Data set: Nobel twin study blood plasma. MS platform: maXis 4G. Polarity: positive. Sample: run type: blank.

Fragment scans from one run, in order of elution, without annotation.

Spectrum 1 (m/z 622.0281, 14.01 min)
-----
• pic 245.9354 / 9
• pic 247.9349 / 11
• pic 309.9442 / 10
• pic 393.9761 / 11
• pic 477.9947 / 9
• pic 540.0060 / 22
• pic 619.3715 / 9
• pic 619.4073 / 9
• pic 620.4068 / 9
• pic 622.0316 / 100
-----

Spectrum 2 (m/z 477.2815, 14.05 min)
-----
• pic 80.9475 / 4
• pic 123.0458 / 8
• pic 137.0607 / 7
• pic 197.0744 / 9
• pic 218.0597 / 4
• pic 235.0907 / 5
• pic 297.0267 / 4
• pic 407.1868 / 5
• pic 421.2301 / 6
• pic 477.2838 / 100
-----

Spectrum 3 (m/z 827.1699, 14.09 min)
-----
• pic 184.0736 / 14
• pic 239.0996 / 8
• pic 282.0466 / 7
• pic 285.0156 / 7
• pic 355.0772 / 14
• pic 356.0756 / 9
• pic 372.1029 / 14
• pic 417.0393 / 7
• pic 825.1125 / 7
• pic 827.1717 / 100
-----

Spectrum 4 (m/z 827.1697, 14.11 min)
-----
• pic 184.0741 / 17
• pic 207.0315 / 6
• pic 223.0652 / 8
• pic 225.0436 / 7
• pic 268.9980 / 8
• pic 299.0608 / 8
• pic 371.1050 / 12
• pic 372.1004 / 8
• pic 373.0982 / 11
• pic 827.1701 / 100
-----

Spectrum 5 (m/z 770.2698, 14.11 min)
-----
• pic 159.1192 / 23
• pic 184.0732 / 81
• pic 239.0947 / 16
• pic 267.0032 / 13
• pic 285.0117 / 11
• pic 355.0706 / 100
• pic 356.0693 / 18
• pic 418.9877 / 12
• pic 767.1538 / 11
• pic 770.2671 / 15
-----

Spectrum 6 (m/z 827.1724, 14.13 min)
-----
• pic 149.0418 / 9
• pic 167.0558 / 8
• pic 184.0717 / 6
• pic 207.0346 / 7
• pic 209.0175 / 7
• pic 239.0940 / 7
• pic 299.0683 / 10
• pic 371.1001 / 10
• pic 373.0967 / 6
• pic 827.1721 / 100
-----

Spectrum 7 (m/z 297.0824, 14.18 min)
-----
• pic 190.9979 / 25
• pic 207.0305 / 32
• pic 225.0430 / 33
• pic 248.9906 / 28
• pic 265.0193 / 100
• pic 266.0238 / 32
• pic 267.0005 / 81
• pic 281.0536 / 86
• pic 283.0304 / 81
• pic 284.0297 / 24
-----

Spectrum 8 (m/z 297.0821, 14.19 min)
-----
• pic 191.0065 / 19
• pic 207.0241 / 18
• pic 227.0479 / 16
• pic 248.9869 / 43
• pic 265.0177 / 37
• pic 266.9984 / 76
• pic 279.2403 / 23
• pic 281.0483 / 100
• pic 282.0580 / 15
• pic 283.0477 / 57
-----

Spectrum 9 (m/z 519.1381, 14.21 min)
-----
• pic 147.0674 / 18
• pic 167.0540 / 31
• pic 223.0626 / 46
• pic 225.0395 / 26
• pic 281.0531 / 26
• pic 299.0607 / 100
• pic 300.0621 / 33
• pic 301.0575 / 17
• pic 326.9662 / 20
• pic 415.0385 / 21
-----

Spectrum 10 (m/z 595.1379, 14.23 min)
-----
• pic 223.0628 / 21
• pic 225.0441 / 30
• pic 266.9996 / 15
• pic 281.0503 / 31
• pic 297.0827 / 17
• pic 299.0625 / 100
• pic 300.0634 / 23
• pic 301.0593 / 21
• pic 355.0714 / 44
• pic 356.0725 / 26
-----

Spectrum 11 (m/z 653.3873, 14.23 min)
-----
• pic 119.0067 / 2
• pic 146.1212 / 2
• pic 149.0461 / 4
• pic 237.1140 / 4
• pic 239.0962 / 3
• pic 264.2690 / 3
• pic 315.1448 / 2
• pic 415.0505 / 3
• pic 429.0841 / 3
• pic 653.3878 / 100
-----

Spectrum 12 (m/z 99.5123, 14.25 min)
-----
• pic 78.9986 / 15
• pic 82.0636 / 9
• pic 84.9929 / 9
• pic 88.0050 / 34
• pic 97.0092 / 100
• pic 98.0054 / 36
-----

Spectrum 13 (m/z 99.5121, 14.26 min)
-----
• pic 78.9991 / 19
• pic 79.9972 / 12
• pic 88.0040 / 100
• pic 89.9998 / 14
• pic 97.0100 / 97
• pic 98.0038 / 17
-----

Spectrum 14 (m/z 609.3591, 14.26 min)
-----
• pic 170.0559 / 3
• pic 199.0630 / 2
• pic 214.1211 / 2
• pic 227.0890 / 2
• pic 271.1445 / 3
• pic 299.0638 / 3
• pic 355.0735 / 2
• pic 497.2509 / 2
• pic 606.4006 / 2
• pic 609.3600 / 100
-----

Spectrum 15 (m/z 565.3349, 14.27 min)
-----
• pic 278.1556 / 4
• pic 282.2808 / 10
• pic 283.2841 / 3
• pic 293.0226 / 3
• pic 299.3038 / 4
• pic 309.3281 / 4
• pic 310.3074 / 11
• pic 311.3116 / 4
• pic 355.0768 / 3
• pic 565.3341 / 100
-----

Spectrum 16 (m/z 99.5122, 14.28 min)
-----
• pic 78.9990 / 68
• pic 83.9961 / 13
• pic 88.0027 / 100
• pic 89.0033 / 16
• pic 97.0100 / 32
• pic 98.0053 / 48
-----

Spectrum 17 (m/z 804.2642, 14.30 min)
-----
• pic 225.0417 / 42
• pic 285.0099 / 35
• pic 299.0616 / 92
• pic 355.0695 / 85
• pic 359.0286 / 38
• pic 371.1027 / 100
• pic 372.1018 / 40
• pic 429.0889 / 39
• pic 445.1204 / 55
• pic 503.1076 / 48
-----

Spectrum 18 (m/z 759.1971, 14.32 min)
-----
• pic 184.0734 / 100
• pic 185.0737 / 12
• pic 239.0956 / 8
• pic 299.0593 / 7
• pic 355.0686 / 12
• pic 356.0726 / 16
• pic 357.0694 / 9
• pic 756.2500 / 10
• pic 757.2365 / 7
• pic 759.1967 / 60
-----

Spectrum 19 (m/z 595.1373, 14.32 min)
-----
• pic 223.0635 / 39
• pic 225.0428 / 45
• pic 281.0500 / 40
• pic 285.0090 / 28
• pic 297.0821 / 55
• pic 299.0614 / 100
• pic 300.0619 / 33
• pic 355.0710 / 76
• pic 356.0706 / 32
• pic 357.0686 / 26
-----

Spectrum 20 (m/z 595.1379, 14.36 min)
-----
• pic 207.0325 / 27
• pic 223.0648 / 28
• pic 225.0431 / 52
• pic 281.0513 / 39
• pic 285.0074 / 22
• pic 297.0837 / 23
• pic 299.0626 / 100
• pic 300.0626 / 29
• pic 355.0703 / 58
• pic 356.0699 / 27
-----

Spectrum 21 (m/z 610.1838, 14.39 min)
-----
• pic 149.0442 / 16
• pic 221.0849 / 12
• pic 239.0966 / 27
• pic 266.9984 / 17
• pic 285.0107 / 20
• pic 299.0626 / 28
• pic 355.0696 / 100
• pic 356.0716 / 34
• pic 357.0695 / 20
• pic 610.1845 / 54
-----

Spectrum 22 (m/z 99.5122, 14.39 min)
-----
• pic 78.9982 / 19
• pic 80.9384 / 10
• pic 82.0637 / 6
• pic 88.0054 / 34
• pic 88.8608 / 13
• pic 89.0006 / 15
• pic 89.0440 / 6
• pic 97.0081 / 100
• pic 98.0075 / 14
-----

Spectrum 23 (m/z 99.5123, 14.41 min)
-----
• pic 78.9928 / 10
• pic 88.0046 / 54
• pic 89.0011 / 12
• pic 89.0552 / 4
• pic 93.0057 / 14
• pic 97.0082 / 100
• pic 98.0055 / 20
-----

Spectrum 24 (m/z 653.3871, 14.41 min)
-----
• pic 221.0864 / 12
• pic 239.0945 / 7
• pic 281.0522 / 5
• pic 285.0062 / 7
• pic 299.0616 / 8
• pic 355.0706 / 37
• pic 356.0675 / 5
• pic 357.0669 / 8
• pic 371.1006 / 6
• pic 653.3887 / 100
-----

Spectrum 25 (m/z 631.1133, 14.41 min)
-----
• pic 82.9442 / 4
• pic 87.9775 / 5
• pic 223.0921 / 4
• pic 252.9701 / 4
• pic 267.0927 / 4
• pic 271.1134 / 6
• pic 343.1678 / 4
• pic 544.4827 / 5
• pic 629.3032 / 6
• pic 631.1116 / 100
-----

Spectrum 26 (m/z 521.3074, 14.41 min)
-----
• pic 223.0601 / 12
• pic 225.0468 / 10
• pic 235.0969 / 4
• pic 299.0603 / 10
• pic 300.0614 / 5
• pic 326.9683 / 4
• pic 374.1265 / 4
• pic 415.0346 / 4
• pic 519.2750 / 6
• pic 521.3089 / 100
-----

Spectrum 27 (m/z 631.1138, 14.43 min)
-----
• pic 75.0271 / 3
• pic 101.0775 / 3
• pic 115.1122 / 2
• pic 137.0587 / 4
• pic 209.0625 / 3
• pic 241.0925 / 2
• pic 249.0497 / 3
• pic 581.3246 / 2
• pic 629.3290 / 3
• pic 631.1119 / 100
-----

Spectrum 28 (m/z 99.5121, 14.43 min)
-----
• pic 79.0006 / 11
• pic 83.9948 / 6
• pic 88.0030 / 38
• pic 97.0095 / 100
-----

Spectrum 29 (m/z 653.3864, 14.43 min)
-----
• pic 225.0408 / 6
• pic 239.0963 / 12
• pic 266.9969 / 21
• pic 285.0085 / 14
• pic 299.0598 / 12
• pic 355.0701 / 56
• pic 356.0678 / 23
• pic 357.0692 / 12
• pic 400.9802 / 7
• pic 653.3874 / 100
-----

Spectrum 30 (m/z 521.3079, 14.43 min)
-----
• pic 140.0436 / 4
• pic 167.0532 / 6
• pic 207.0353 / 5
• pic 223.0660 / 4
• pic 225.0402 / 5
• pic 281.0530 / 4
• pic 299.0614 / 12
• pic 301.0600 / 5
• pic 519.3022 / 4
• pic 521.3086 / 100
-----

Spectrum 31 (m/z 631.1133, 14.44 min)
-----
• pic 80.9533 / 2
• pic 89.9715 / 2
• pic 121.0637 / 3
• pic 137.0959 / 3
• pic 177.1107 / 2
• pic 177.1328 / 2
• pic 181.0825 / 4
• pic 209.0076 / 2
• pic 251.1868 / 2
• pic 631.1124 / 100
-----

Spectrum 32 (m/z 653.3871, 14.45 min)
-----
• pic 239.0957 / 34
• pic 266.9993 / 14
• pic 281.0523 / 13
• pic 285.0110 / 12
• pic 299.0635 / 23
• pic 355.0709 / 88
• pic 356.0692 / 28
• pic 357.0669 / 20
• pic 415.0367 / 10
• pic 653.3862 / 100
-----

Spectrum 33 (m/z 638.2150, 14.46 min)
-----
• pic 135.0764 / 6
• pic 190.9015 / 10
• pic 239.0902 / 9
• pic 295.1306 / 8
• pic 355.0726 / 8
• pic 495.9800 / 6
• pic 634.1203 / 8
• pic 635.1264 / 33
• pic 636.1102 / 36
• pic 638.2146 / 100
-----

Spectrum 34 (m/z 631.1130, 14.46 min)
-----
• pic 147.0035 / 2
• pic 184.8869 / 2
• pic 190.8965 / 2
• pic 333.2295 / 1
• pic 404.9546 / 1
• pic 461.9093 / 1
• pic 536.5126 / 3
• pic 627.3478 / 1
• pic 629.4592 / 3
• pic 631.1139 / 100
-----

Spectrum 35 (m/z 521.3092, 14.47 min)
-----
• pic 164.0905 / 4
• pic 190.9052 / 7
• pic 223.0612 / 5
• pic 224.0646 / 8
• pic 225.0414 / 6
• pic 225.0628 / 4
• pic 281.0501 / 3
• pic 299.0571 / 12
• pic 519.2811 / 4
• pic 521.3088 / 100
-----

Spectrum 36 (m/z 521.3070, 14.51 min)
-----
• pic 149.0438 / 6
• pic 167.0568 / 5
• pic 207.0291 / 9
• pic 223.0625 / 6
• pic 225.0403 / 8
• pic 227.0456 / 7
• pic 252.9691 / 5
• pic 299.0637 / 15
• pic 519.3591 / 6
• pic 521.3063 / 100
-----

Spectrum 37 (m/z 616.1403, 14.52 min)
-----
• pic 221.0842 / 22
• pic 241.0938 / 33
• pic 301.0554 / 27
• pic 356.0708 / 25
• pic 357.0688 / 72
• pic 358.0666 / 71
• pic 359.0655 / 28
• pic 613.1830 / 100
• pic 614.1796 / 58
• pic 616.1410 / 50
-----

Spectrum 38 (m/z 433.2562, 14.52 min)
-----
• pic 107.0830 / 13
• pic 140.9022 / 14
• pic 198.8672 / 11
• pic 207.0492 / 12
• pic 253.1072 / 10
• pic 261.0784 / 11
• pic 305.1458 / 10
• pic 372.2737 / 10
• pic 431.2075 / 11
• pic 433.2574 / 100
-----

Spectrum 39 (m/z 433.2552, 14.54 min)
-----
• pic 80.9461 / 16
• pic 90.9734 / 9
• pic 101.0624 / 12
• pic 117.0733 / 10
• pic 123.0380 / 9
• pic 157.0802 / 10
• pic 178.0901 / 10
• pic 199.0200 / 11
• pic 222.8403 / 14
• pic 433.2556 / 100
-----

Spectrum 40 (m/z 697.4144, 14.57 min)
-----
• pic 80.9470 / 3
• pic 184.0749 / 7
• pic 190.9017 / 4
• pic 198.8636 / 2
• pic 199.0559 / 3
• pic 266.8457 / 2
• pic 271.1457 / 3
• pic 344.1816 / 2
• pic 559.5174 / 3
• pic 697.4135 / 100
-----

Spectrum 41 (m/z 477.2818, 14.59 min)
-----
• pic 80.9476 / 8
• pic 109.0950 / 5
• pic 138.9060 / 14
• pic 140.0703 / 4
• pic 140.9015 / 6
• pic 177.0947 / 5
• pic 360.7579 / 6
• pic 363.2947 / 5
• pic 365.1559 / 4
• pic 477.2805 / 100
-----

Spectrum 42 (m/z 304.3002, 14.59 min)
-----
• pic 80.9468 / 19
• pic 90.9762 / 10
• pic 91.0533 / 30
• pic 138.8936 / 10
• pic 138.9100 / 17
• pic 175.0342 / 8
• pic 212.2370 / 36
• pic 269.8625 / 8
• pic 302.3067 / 28
• pic 304.3024 / 100
-----

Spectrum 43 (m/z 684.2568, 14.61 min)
-----
• pic 184.8906 / 17
• pic 207.0335 / 30
• pic 223.0626 / 54
• pic 225.0448 / 21
• pic 251.0939 / 100
• pic 252.0979 / 22
• pic 253.0921 / 18
• pic 299.0633 / 15
• pic 355.0670 / 24
• pic 371.0997 / 14
-----

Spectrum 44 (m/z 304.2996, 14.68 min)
-----
• pic 90.9775 / 4
• pic 91.0537 / 47
• pic 92.0561 / 6
• pic 205.0115 / 3
• pic 212.2352 / 21
• pic 213.2435 / 7
• pic 222.8708 / 5
• pic 256.2778 / 5
• pic 261.8964 / 3
• pic 304.3023 / 100
-----

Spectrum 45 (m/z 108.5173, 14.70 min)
-----
• pic 79.0003 / 22
• pic 80.0498 / 10
• pic 80.9263 / 11
• pic 88.0044 / 53
• pic 91.9019 / 8
• pic 97.0094 / 100
• pic 97.1022 / 13
• pic 98.0039 / 15
• pic 99.9464 / 7
• pic 106.0149 / 70
-----

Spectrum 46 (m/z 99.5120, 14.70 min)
-----
• pic 78.9991 / 14
• pic 83.9961 / 5
• pic 88.0040 / 53
• pic 89.0019 / 9
• pic 97.0092 / 100
• pic 98.0069 / 16
-----

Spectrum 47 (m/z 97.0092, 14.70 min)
-----
• pic 78.9291 / 12
• pic 78.9977 / 15
• pic 88.0039 / 30
• pic 90.0020 / 8
• pic 97.0094 / 100
-----

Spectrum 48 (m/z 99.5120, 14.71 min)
-----
• pic 78.9988 / 17
• pic 79.9964 / 4
• pic 83.9962 / 4
• pic 88.0040 / 62
• pic 89.0016 / 12
• pic 97.0093 / 100
• pic 98.0061 / 20
-----

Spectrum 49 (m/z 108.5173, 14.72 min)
-----
• pic 78.9986 / 21
• pic 87.0066 / 16
• pic 88.0040 / 100
• pic 97.0096 / 98
• pic 97.9993 / 12
• pic 98.0143 / 47
• pic 100.0081 / 11
• pic 105.0110 / 8
• pic 106.0139 / 34
• pic 107.0130 / 19
-----

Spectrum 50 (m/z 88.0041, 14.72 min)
-----
• pic 76.9360 / 7
• pic 78.9995 / 9
• pic 79.9970 / 6
• pic 83.9974 / 3
• pic 88.0048 / 100
-----

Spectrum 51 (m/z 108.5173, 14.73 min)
-----
• pic 77.9995 / 10
• pic 79.0004 / 21
• pic 85.0072 / 10
• pic 87.0054 / 30
• pic 88.0039 / 84
• pic 89.0066 / 14
• pic 96.0090 / 25
• pic 97.0093 / 100
• pic 98.0138 / 63
• pic 106.0141 / 48
-----

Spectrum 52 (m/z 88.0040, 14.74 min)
-----
• pic 74.9975 / 5
• pic 76.9327 / 7
• pic 78.9999 / 25
• pic 83.9970 / 5
• pic 86.0099 / 6
• pic 88.0045 / 100
-----

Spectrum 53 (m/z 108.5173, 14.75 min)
-----
• pic 77.9984 / 7
• pic 86.0042 / 5
• pic 87.0040 / 49
• pic 88.0046 / 49
• pic 96.0084 / 35
• pic 97.0087 / 49
• pic 98.0132 / 100
• pic 105.0103 / 4
• pic 106.0142 / 52
• pic 107.0169 / 18
-----

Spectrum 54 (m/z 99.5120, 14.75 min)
-----
• pic 78.9988 / 12
• pic 88.0040 / 55
• pic 89.0015 / 11
• pic 97.0095 / 100
• pic 98.0067 / 24
-----

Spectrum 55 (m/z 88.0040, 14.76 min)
-----
• pic 76.9324 / 57
• pic 83.9960 / 28
• pic 84.0818 / 100
• pic 88.0019 / 68
-----

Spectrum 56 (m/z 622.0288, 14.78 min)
-----
• pic 162.9501 / 5
• pic 227.9234 / 8
• pic 246.9255 / 11
• pic 289.9415 / 6
• pic 333.9477 / 9
• pic 349.9639 / 5
• pic 393.9726 / 8
• pic 477.9933 / 7
• pic 540.0086 / 9
• pic 622.0280 / 100
-----

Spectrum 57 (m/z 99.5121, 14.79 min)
-----
• pic 78.9987 / 15
• pic 84.9938 / 4
• pic 87.0038 / 68
• pic 88.0042 / 57
• pic 88.0235 / 7
• pic 89.0032 / 13
• pic 94.0293 / 5
• pic 96.0100 / 37
• pic 97.0096 / 100
• pic 98.0061 / 20
-----

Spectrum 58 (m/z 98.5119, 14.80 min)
-----
• pic 77.9977 / 17
• pic 79.0008 / 6
• pic 85.0237 / 3
• pic 87.0038 / 100
• pic 88.0046 / 13
• pic 90.9458 / 4
• pic 95.0100 / 4
• pic 96.0090 / 88
• pic 97.0093 / 22
-----

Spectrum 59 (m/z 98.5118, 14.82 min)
-----
• pic 77.9985 / 12
• pic 82.9966 / 4
• pic 87.0039 / 100
• pic 88.0038 / 7
• pic 96.0092 / 76
• pic 97.0087 / 11
-----

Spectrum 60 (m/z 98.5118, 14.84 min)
-----
• pic 77.9987 / 20
• pic 82.9958 / 3
• pic 87.0039 / 100
• pic 88.0039 / 5
• pic 96.0090 / 74
• pic 97.0084 / 7
-----

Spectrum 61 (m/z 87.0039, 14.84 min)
-----
• pic 77.0006 / 54
• pic 79.0172 / 15
• pic 81.9968 / 26
• pic 82.9974 / 25
• pic 84.0163 / 29
• pic 87.0022 / 100
-----

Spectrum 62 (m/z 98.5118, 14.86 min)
-----
• pic 77.9989 / 21
• pic 87.0037 / 100
• pic 88.0039 / 6
• pic 96.0091 / 62
• pic 97.0089 / 5
-----

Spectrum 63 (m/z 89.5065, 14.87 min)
-----
• pic 77.9986 / 16
• pic 82.9965 / 5
• pic 86.0068 / 3
• pic 87.0039 / 100
• pic 88.0045 / 3
-----

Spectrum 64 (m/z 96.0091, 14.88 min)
-----
• pic 76.0013 / 15
• pic 76.9990 / 33
• pic 79.0183 / 14
• pic 81.0346 / 14
• pic 83.9920 / 12
• pic 85.0066 / 11
• pic 85.0227 / 12
• pic 86.0068 / 100
• pic 87.0031 / 38
• pic 96.0104 / 56
-----

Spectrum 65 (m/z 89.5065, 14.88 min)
-----
• pic 77.9985 / 18
• pic 82.9964 / 3
• pic 86.0060 / 4
• pic 87.0039 / 100
-----

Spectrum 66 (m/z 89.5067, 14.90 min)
-----
• pic 77.9988 / 15
• pic 82.9960 / 3
• pic 86.0062 / 4
• pic 87.0039 / 100
-----

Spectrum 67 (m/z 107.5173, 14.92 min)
-----
• pic 77.0005 / 19
• pic 84.0152 / 8
• pic 86.0062 / 100
• pic 87.0043 / 69
• pic 88.9321 / 13
• pic 95.0109 / 70
• pic 96.0094 / 33
• pic 98.0125 / 9
• pic 104.0176 / 9
• pic 105.0140 / 10
-----

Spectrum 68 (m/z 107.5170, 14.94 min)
-----
• pic 77.0010 / 19
• pic 82.0008 / 15
• pic 86.0064 / 100
• pic 87.0027 / 27
• pic 88.9316 / 12
• pic 93.0210 / 10
• pic 95.0127 / 21
• pic 96.0101 / 17
• pic 96.0345 / 6
• pic 98.0144 / 15
-----

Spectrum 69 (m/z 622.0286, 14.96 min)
-----
• pic 225.9245 / 6
• pic 228.9142 / 5
• pic 245.9355 / 7
• pic 269.9435 / 6
• pic 289.9448 / 7
• pic 311.9434 / 6
• pic 329.9580 / 6
• pic 393.9743 / 11
• pic 413.9798 / 7
• pic 622.0289 / 100
-----

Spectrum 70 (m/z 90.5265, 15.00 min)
-----
• pic 75.9258 / 4
• pic 77.9989 / 16
• pic 81.9370 / 22
• pic 82.9953 / 6
• pic 86.0073 / 5
• pic 87.0040 / 100
• pic 87.0452 / 4
• pic 88.0229 / 5
-----
